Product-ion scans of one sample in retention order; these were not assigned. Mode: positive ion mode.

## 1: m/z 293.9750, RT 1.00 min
strong (>30%): 249.0699
medium (5-30%): 150.9784 166.9762 185.0030 211.0200 212.9890 232.0173 233.0748 233.9958 248.0215 250.0691 251.0318 252.0039 252.0189 252.0347 254.0029 254.0204 277.0678

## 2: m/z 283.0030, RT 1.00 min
strong (>30%): 195.0714 239.0614
medium (5-30%): 196.0748 213.0835 240.0598 240.0805 257.0707
weak (<5%): 196.0635 197.0398 200.0136 222.0717 231.0958 241.0672 243.0438 246.0356 250.0633 268.0804 276.9604

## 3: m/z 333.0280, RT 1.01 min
strong (>30%): 271.0649 315.0551
medium (5-30%): 272.0657 289.0750 316.0575
weak (<5%): 204.0213 222.0574 250.0393 253.9852 271.1797 273.0373 273.0688 275.0482 290.0775 295.0757 298.0701 317.0309 318.0575

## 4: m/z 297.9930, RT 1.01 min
strong (>30%): 212.9831 252.0325 258.9912
medium (5-30%): 136.9629 141.9911 142.0003 166.9786 167.9830 168.9951 194.9731 213.9869 214.9966 215.0084 230.9896 240.9828 256.9920 257.0702 261.9942

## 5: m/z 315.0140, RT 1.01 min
strong (>30%): 298.0648
medium (5-30%): 95.0512 141.9939 180.0895 182.9783 183.0209 194.9743 222.0737 232.0225 235.9623 268.0727 277.9767 297.0365 299.0686 300.0454
weak (<5%): 232.9985 250.0246 273.0062

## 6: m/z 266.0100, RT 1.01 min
strong (>30%): 136.0614 222.0713
medium (5-30%): 137.0637 139.0326 183.0215 224.0132 225.0303 229.0256 232.0199 240.0418 240.0748 240.0899 249.0703 250.0250 250.0646
weak (<5%): 188.0263 224.0824 233.9962

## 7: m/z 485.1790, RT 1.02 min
strong (>30%): 239.0578 283.0504
medium (5-30%): 195.0720 257.0678 261.9992 277.9640 277.9789 282.0653 284.0500 338.1311 352.9855 356.1413 363.0268 364.9988 365.0186
weak (<5%): 86.0963 321.9534 357.1443

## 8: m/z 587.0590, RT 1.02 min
strong (>30%): 345.9796 507.0243 509.0087
medium (5-30%): 162.0529 312.0558 431.0320 435.0087 437.0244 451.0363 456.0887 479.0286 481.0090 508.0319 508.9826 510.0109 527.0165 551.0114 569.0219

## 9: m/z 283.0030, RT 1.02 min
strong (>30%): 195.0705 239.0607
medium (5-30%): 196.0737 213.0805 240.0631 257.0698
weak (<5%): 156.0266 177.0587 197.0383 200.0129 202.0305 214.0862 222.0702 231.0915 240.0837 241.0812 258.0729 268.0753

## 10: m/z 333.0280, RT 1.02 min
strong (>30%): 271.0653 315.0554
medium (5-30%): 272.0680 289.0738 316.0571
weak (<5%): 174.0352 204.0214 249.0701 250.0615 273.0445 273.0692 290.0731 290.0931 294.0531 298.0606 316.0810 317.0296 317.0687

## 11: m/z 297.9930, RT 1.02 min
strong (>30%): 166.9791 212.9844 214.9985 258.9906
medium (5-30%): 122.0409 141.9947 154.9776 168.9938 194.9753 196.9795 230.9935 239.0614 240.9757 252.0329 258.9752 279.0324 280.0317 283.0531

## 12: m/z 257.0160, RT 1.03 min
strong (>30%): 213.0823
medium (5-30%): 126.0125 130.0436 150.0492 151.0074 168.0596 174.0304 174.0414 177.0624 195.0704 197.0116 214.0841 231.0941 239.0561 240.0820 241.0802
weak (<5%): 123.0455 138.0474

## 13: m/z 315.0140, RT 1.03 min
strong (>30%): 298.0664
medium (5-30%): 174.0347 181.0916 183.0247 222.0706 232.0123 235.9560 252.0273 262.0170 268.0606 268.0787 275.9823 277.0641 277.9800 278.0288 279.0186 298.0347 299.0686

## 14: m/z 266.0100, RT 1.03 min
strong (>30%): 136.0620 183.0223 222.0710
medium (5-30%): 178.0829 223.0785 224.0127 225.0315 227.0379 232.0179 240.0791 249.0674 249.0811 250.0292 250.0770
weak (<5%): 137.0623 224.9270 229.0332 250.0594

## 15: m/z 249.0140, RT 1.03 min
strong (>30%): 155.0289 167.0324 205.0783 211.0181
medium (5-30%): 95.0476 123.0364 149.0155 159.0622 161.0396 166.9762 180.0338 184.9858 205.1853 206.0846 208.0143 209.0055 211.9860 234.1127

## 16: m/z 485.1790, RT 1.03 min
strong (>30%): 239.0599 283.0506
medium (5-30%): 86.0971 257.0666 284.0539 356.1411
weak (<5%): 195.0671 233.9865 240.0603 257.0425 277.9704 282.0637 310.1294 338.1280 357.1465 364.9958 365.0152 395.1793

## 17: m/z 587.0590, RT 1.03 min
strong (>30%): 507.0222 509.0054
medium (5-30%): 266.0618 312.0656 345.9785 354.9726 369.9908 371.0099 396.9933 436.0328 447.0132 453.0144 479.0257 481.0096 489.0168 508.0143 510.0126 528.0046

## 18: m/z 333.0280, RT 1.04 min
strong (>30%): 271.0649 315.0553
medium (5-30%): 272.0679 289.0755 316.0571
weak (<5%): 128.0259 204.0243 249.0741 273.0459 289.0619 290.0797 295.0808 296.0402 313.0028 317.0252 317.0443 317.0629

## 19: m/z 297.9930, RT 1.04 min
strong (>30%): 166.9798 212.9844 258.9903
medium (5-30%): 123.0468 168.9919 193.9696 194.9759 195.0727 211.9836 213.9859 214.9896 215.0029 230.9931 239.0632 240.9769 252.0300 257.0692 283.0567

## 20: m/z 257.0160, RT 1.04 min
strong (>30%): 213.0798
medium (5-30%): 106.0629 124.9875 130.0436 138.0505 141.0459 150.0481 151.0060 168.0580 174.0323 177.0582 178.0410 179.0044 195.0714 197.0091 231.0908 239.0566 240.0773

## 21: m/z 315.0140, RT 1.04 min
strong (>30%): 183.0206 268.0627 268.0817 298.0648 299.0712
medium (5-30%): 140.9876 141.9948 167.0297 172.9830 182.0918 207.0527 222.0790 223.0754 224.0826 232.0103 257.0596 277.0639 279.0141

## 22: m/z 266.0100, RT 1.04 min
strong (>30%): 136.0610 222.0701
medium (5-30%): 174.0319 183.0226 223.0732 229.0343 232.0202 240.0784 249.0683 250.0276
weak (<5%): 159.0647 167.0275 178.0840 178.9235 224.0807 228.9837 250.0682 251.0414

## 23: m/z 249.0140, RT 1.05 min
strong (>30%): 155.0248 166.9782 183.0255 205.0800 208.0049 211.0211
medium (5-30%): 95.0496 139.0284 153.0481 163.0228 173.0385 184.0256 184.9902 192.9802 195.9969 203.0692 207.0812 235.0433

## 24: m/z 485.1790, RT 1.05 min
strong (>30%): 239.0630 283.0497
medium (5-30%): 86.0972 195.0679 240.0657 257.0720 277.9740 282.0736 284.0541 338.1278 356.1233 356.1404
weak (<5%): 216.9912 233.9821 282.0591 288.0461 357.1433 375.9442

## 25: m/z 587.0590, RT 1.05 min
strong (>30%): 312.0682 479.0239 507.0230 509.0159
medium (5-30%): 303.0051 312.0782 322.0287 343.0056 347.9961 388.4748 397.0017 409.0223 433.0185 462.9946 481.0120 482.0056 508.0184 511.0052

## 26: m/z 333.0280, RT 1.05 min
strong (>30%): 271.0652 315.0553
medium (5-30%): 272.0721 289.0790 316.0577
weak (<5%): 172.0301 206.0754 222.0300 249.0666 250.0349 250.0617 251.0680 253.9951 273.0453 298.0582 307.0800 317.0279 317.0619

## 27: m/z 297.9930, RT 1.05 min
strong (>30%): 166.9779 212.9842 214.9993 252.0343 258.9902
medium (5-30%): 166.0587 168.9910 178.9771 184.9870 194.9735 210.9866 211.9812 213.9906 230.9949 239.0599 257.9893 259.9959 283.0500

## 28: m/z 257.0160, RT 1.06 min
strong (>30%): 177.0598 213.0809
medium (5-30%): 123.0458 130.0438 138.0514 141.0566 144.0247 151.0002 174.0323 178.0404 179.0023 195.0744 197.0131 231.0742 231.0912 239.0487 239.0620 240.0834

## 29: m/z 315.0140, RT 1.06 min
strong (>30%): 298.0673
medium (5-30%): 140.9845 141.9985 157.9929 182.9725 183.0151 183.0323 194.9706 219.0650 224.0762 229.0373 251.0509 268.0650 268.0836 277.0632 296.0828 297.0286 299.0726

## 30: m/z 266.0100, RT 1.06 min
strong (>30%): 136.0625 183.0220 222.0702
medium (5-30%): 155.0231 178.0809 223.0718 240.0824 249.0659 250.0284 250.0717
weak (<5%): 137.0611 139.0319 156.0223 159.0688 174.0353 225.0280 225.0739 232.0157

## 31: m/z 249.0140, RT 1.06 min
strong (>30%): 155.0249 166.9799 167.0243 183.0281 195.9897 205.0790 211.0157
medium (5-30%): 123.0461 139.0362 141.9952 153.0479 159.0688 163.0216 188.9622 208.0031 209.0028 223.0125 234.9944

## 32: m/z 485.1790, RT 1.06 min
strong (>30%): 239.0602 283.0509
medium (5-30%): 86.0975 152.0063 257.0683 282.0709 284.0546 338.1328 356.1406
weak (<5%): 173.0172 195.0713 213.0838 240.0605 256.9862 277.9746 282.0537 289.9902 294.1319

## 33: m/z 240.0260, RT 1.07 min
strong (>30%): 155.0292 156.0228 222.0714
medium (5-30%): 139.0309 146.0366 157.0394 157.9913 179.0347 183.0234 184.1666 192.0574 196.0926 197.0093 200.0166 201.0324 202.0156 221.0365 223.0744

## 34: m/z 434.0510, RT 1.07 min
strong (>30%): 166.0057 229.9877 341.0828 347.0088 354.0302 376.0131 388.0562
medium (5-30%): 183.9812 229.0299 272.9987 277.9756 283.0515 298.0673 323.0702 330.0003 355.0394 373.0227 377.0209

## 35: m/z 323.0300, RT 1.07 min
strong (>30%): 167.0521 185.0597 277.0646 282.0292
medium (5-30%): 139.0570 141.0542 177.9773 184.0629 211.0159 233.0776 239.0634 249.0676 250.0728 265.0770 279.1081 283.0525 295.0883 305.0638

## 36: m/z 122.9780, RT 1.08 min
strong (>30%): 65.0450 78.0364
medium (5-30%): 67.0511 68.0556

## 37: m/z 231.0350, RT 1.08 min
strong (>30%): 146.0373 213.0819
medium (5-30%): 116.0502 128.0362 147.0444 164.0495 168.9884 169.0357 213.0343 213.0682 214.0799
weak (<5%): 68.0481 152.9646 171.1092 177.0604 191.0469 192.0574 206.1665

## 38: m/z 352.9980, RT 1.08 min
strong (>30%): 266.0475 289.0133 307.0243 312.0657
medium (5-30%): 166.9816 207.0255 222.0737 225.0342 250.0692 263.0288 266.0648 266.0896 268.0175 283.0521 293.0052 295.0766 307.0399 341.0852

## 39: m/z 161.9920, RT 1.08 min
strong (>30%): 144.0436
medium (5-30%): 87.9941 106.0664 115.0058 116.0074 116.0529 117.0029 134.0595 145.0499
weak (<5%): 89.0400 89.9927 107.0501 108.0482 119.0542 135.0533 135.0711 136.0380 148.0442

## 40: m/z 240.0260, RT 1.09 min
strong (>30%): 155.0266 183.0194 222.0714
medium (5-30%): 112.0345 139.0335 146.0392 156.0258 173.0390 174.0353 195.0619 196.0926 197.0351 200.0172 201.0313 202.0295 221.0353 223.0737 225.0351

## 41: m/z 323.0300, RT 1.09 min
strong (>30%): 233.0800 277.0641
medium (5-30%): 139.0578 167.0411 167.0517 185.0619 185.9857 229.0366 239.0553 249.0674 279.0177 279.0414 283.0343 283.0518 284.0265 295.0743 305.0617 306.0193

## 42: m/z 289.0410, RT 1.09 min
strong (>30%): 249.0686
medium (5-30%): 140.9874 141.9960 155.0326 197.0128 197.0316 198.0425 202.9926 205.0786 207.0260 236.0649 238.0483 247.9934 248.9997 250.0170 250.0708 252.0259 275.0607

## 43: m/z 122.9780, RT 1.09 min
strong (>30%): 65.0402 67.0533 78.0382 79.0538 81.0367 95.0506 96.0557 104.0570

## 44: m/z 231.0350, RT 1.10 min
strong (>30%): 146.0401 213.0828
medium (5-30%): 148.9120 164.0519 175.0256 177.0599 184.0345 189.0160 194.0165 195.0713 212.0192 213.0327
weak (<5%): 98.0173 101.0254 106.0641 128.0297 136.0121 144.0219

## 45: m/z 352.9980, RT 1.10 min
strong (>30%): 194.9707 222.0805 266.0595 268.0140 312.0711
medium (5-30%): 72.9397 165.9959 247.0520 266.0913 268.0939 269.0083 289.0108 289.0306 290.0213 294.0589 308.0311 310.0299 317.0160

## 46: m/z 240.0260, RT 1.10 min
strong (>30%): 146.0342 155.0281 222.0674
medium (5-30%): 150.0787 155.0361 156.0244 173.0350 174.0368 179.0425 183.0218 183.9371 192.0616 198.0728 200.0122 201.0343 202.0342 203.0330 223.0649

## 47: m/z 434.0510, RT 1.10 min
strong (>30%): 166.0058 283.0543 341.0823 377.0070
medium (5-30%): 165.9940 209.9828 229.9861 250.0710 278.9438 289.0201 295.0867 321.0201 323.0659 344.0776 371.0444 376.0122 386.8332 388.0583

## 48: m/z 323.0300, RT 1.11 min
strong (>30%): 167.0520 249.0671 277.0651 282.0265 283.0494 295.0727
medium (5-30%): 95.0456 139.0538 141.0542 141.9952 185.0621 195.0726 211.0199 239.0642 261.0740 279.0138 284.0313 306.0058

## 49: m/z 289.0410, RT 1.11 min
strong (>30%): 124.9894 249.0685 250.0116 252.0258
medium (5-30%): 180.0460 197.0386 198.0458 201.0507 202.0607 216.0876 217.9564 225.0367 248.0816 249.0146 249.0804 249.9969 250.0736 264.0634

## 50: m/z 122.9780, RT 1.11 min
strong (>30%): 67.0585 77.0383 78.0361
medium (5-30%): 80.0505

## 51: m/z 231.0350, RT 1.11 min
strong (>30%): 146.0391 213.0816
medium (5-30%): 98.0178 128.0258 140.0667 164.0528 170.0324 177.0616 195.0703 214.0804
weak (<5%): 147.0417 168.0602 178.0618 192.9933 193.9910 203.1048 213.0301 213.0413

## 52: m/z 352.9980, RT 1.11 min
strong (>30%): 149.9812 155.9740 266.0594 268.0166 268.0783 312.0636
medium (5-30%): 112.9573 140.9902 141.9931 148.9946 151.0043 165.9907 222.0765 261.0568 262.0199 264.9550 278.0841 298.0128

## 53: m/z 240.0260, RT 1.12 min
strong (>30%): 156.0240 222.0712
medium (5-30%): 135.0913 137.0192 138.9793 154.0459 155.0298 157.9920 173.0381 174.0332 183.0259 196.0924 197.0442 198.0687 200.0163 201.0221 201.0371 202.0284

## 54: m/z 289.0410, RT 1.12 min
strong (>30%): 141.9998 184.9492 208.1674 249.0619 249.0741 251.0237 252.0317
medium (5-30%): 124.0407 155.0274 172.0182 181.0431 183.0220 191.0284 202.9815 207.0224 231.9893 247.0178 264.0552

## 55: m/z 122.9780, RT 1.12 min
strong (>30%): 55.0177 67.0558 80.0459 95.0524 96.0379 96.0515 96.0786 108.0549

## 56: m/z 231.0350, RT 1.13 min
strong (>30%): 146.0390 213.0811
medium (5-30%): 128.0307 164.0590 168.0591 189.0100
weak (<5%): 98.0181 147.0407 148.0427 164.0476 175.0459 177.0643 190.0117 195.0658 212.0252 214.0256 214.0774 214.0884

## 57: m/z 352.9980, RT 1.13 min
strong (>30%): 86.0559 112.9575 148.9903 268.0137 312.0654
medium (5-30%): 122.9781 151.0035 155.9743 222.0785 227.0292 243.0477 260.0306 262.0207 266.0588 266.0902 282.0649 311.9942 313.0643

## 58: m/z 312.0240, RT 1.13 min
strong (>30%): 222.0708 266.0602 268.0758
medium (5-30%): 180.0877 206.0748 223.0732 240.0801 250.0651 267.0629 294.0535
weak (<5%): 139.9751 141.9938 183.0239 228.0076 251.0685 268.0133 269.0802 286.0872

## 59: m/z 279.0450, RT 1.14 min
strong (>30%): 195.0704 239.0602
medium (5-30%): 201.0464 213.0810 257.0708

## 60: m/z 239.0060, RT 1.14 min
strong (>30%): 155.0304 156.0237 174.0326 198.0714 200.0119 222.0718
medium (5-30%): 98.0126 130.0463 146.0444 152.9664 154.0345 155.9735 183.0288 196.0941 201.0360 202.0297 205.0534 223.0633

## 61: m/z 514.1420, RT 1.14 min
strong (>30%): 268.0139 312.0011
medium (5-30%): 112.9544 128.9674 140.9872 151.0070 165.9918 179.0013 184.0041 195.0266 269.0193 280.0845 284.0305 313.0061 324.0761 328.0159 385.0910 413.8150

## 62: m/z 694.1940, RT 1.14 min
strong (>30%): 239.0594 283.0497
medium (5-30%): 195.0702 257.0720 284.0536 366.0781 410.0745 454.0587
weak (<5%): 206.0423 239.0984 240.0615 285.0577 322.0952 411.0786 420.0984 455.0756 528.9573 550.0720

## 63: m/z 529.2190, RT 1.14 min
strong (>30%): 239.0611 283.0505
medium (5-30%): 257.0689 284.0456 284.0591
weak (<5%): 141.0585 195.0719 240.0627 242.0605 268.0188 285.0580 312.0617 327.0397 399.0392 465.0839

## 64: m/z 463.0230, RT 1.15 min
strong (>30%): 175.0832 180.0854 307.0030 444.0498 445.0586 446.0616
medium (5-30%): 214.9555 234.0328 283.0551 294.0496 301.0272 306.9731 373.0620 374.0854 375.0254 384.0569 405.0286 417.0687

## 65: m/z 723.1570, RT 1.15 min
strong (>30%): 239.0607 282.9951 283.0500 465.0654
medium (5-30%): 180.0830 199.9621 217.9630 257.0725 266.9995 268.0122 312.0687 312.1291 314.0259 326.9844 439.0203 465.1360 466.0679 466.1364

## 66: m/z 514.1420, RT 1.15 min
strong (>30%): 268.0128 312.0001
medium (5-30%): 112.9554 122.9796 140.9792 141.9909 151.0095 155.9757 211.0270 213.0105 240.0186 269.0160 280.0884 283.0480 284.0268 324.0764 328.0159 385.0996

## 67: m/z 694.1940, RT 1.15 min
strong (>30%): 239.0606 283.0503
medium (5-30%): 195.0725 284.0560 366.0840 410.0714 454.0627
weak (<5%): 213.0831 239.1920 240.0613 257.0625 258.0729 322.0877 366.0584 411.0775 455.0585 570.4626 680.9294

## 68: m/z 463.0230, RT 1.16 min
strong (>30%): 113.0607 130.0275 180.0921 275.0376 280.0416 283.0485 306.9966 308.0052 384.0602 416.0406 445.0553 446.0647
medium (5-30%): 180.9895 321.0173 372.0720 373.0756 401.0785 402.0780

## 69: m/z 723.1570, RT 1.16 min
strong (>30%): 282.9973 283.0495 465.0664
medium (5-30%): 180.0917 199.9510 199.9637 239.0625 253.9721 268.0021 268.0185 284.0513 298.9882 301.0048 312.1252 314.0122 326.9837 439.0270 465.1309

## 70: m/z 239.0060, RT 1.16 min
strong (>30%): 154.0421 156.0231 174.0337 198.0697 200.0112 222.0718
medium (5-30%): 112.0333 130.0452 139.9786 146.9712 154.0325 155.0301 157.0235 182.0395 198.0427 202.0294 216.0862 223.0646

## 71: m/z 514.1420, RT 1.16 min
strong (>30%): 268.0120
medium (5-30%): 112.9562 148.9898 151.0155 155.0163 155.9752 165.9933 166.9915 191.0398 205.0051 269.0092 280.0805 283.0364 283.0519 311.9982 312.0105 324.0800 385.0919

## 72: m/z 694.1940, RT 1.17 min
strong (>30%): 239.0595 283.0499 410.0718 454.0589
medium (5-30%): 195.0728 257.0681 284.0503 285.0550 366.0831
weak (<5%): 213.0801 240.0736 367.0834 411.0772 444.3103 445.4719 505.4572 509.0083 651.9108

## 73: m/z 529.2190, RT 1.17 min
strong (>30%): 283.0504
medium (5-30%): 239.0600 257.0735 284.0523
weak (<5%): 195.0703 240.0627 268.0161 282.9989 283.1456 285.0488 312.0042 326.9902 355.0381 387.0486 418.9660 443.9927

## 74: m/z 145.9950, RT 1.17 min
strong (>30%): 88.9810 121.0303 130.0083
medium (5-30%): 78.9960 79.0049 81.0437 86.0188 93.1239 94.0667 102.0161 115.0329 117.0608 118.0678 128.0512 130.0350

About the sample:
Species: Lecanicillium psalliotae
Instrument: Xevo TQ MS
Medium: brown rice
Strain: H35
Title: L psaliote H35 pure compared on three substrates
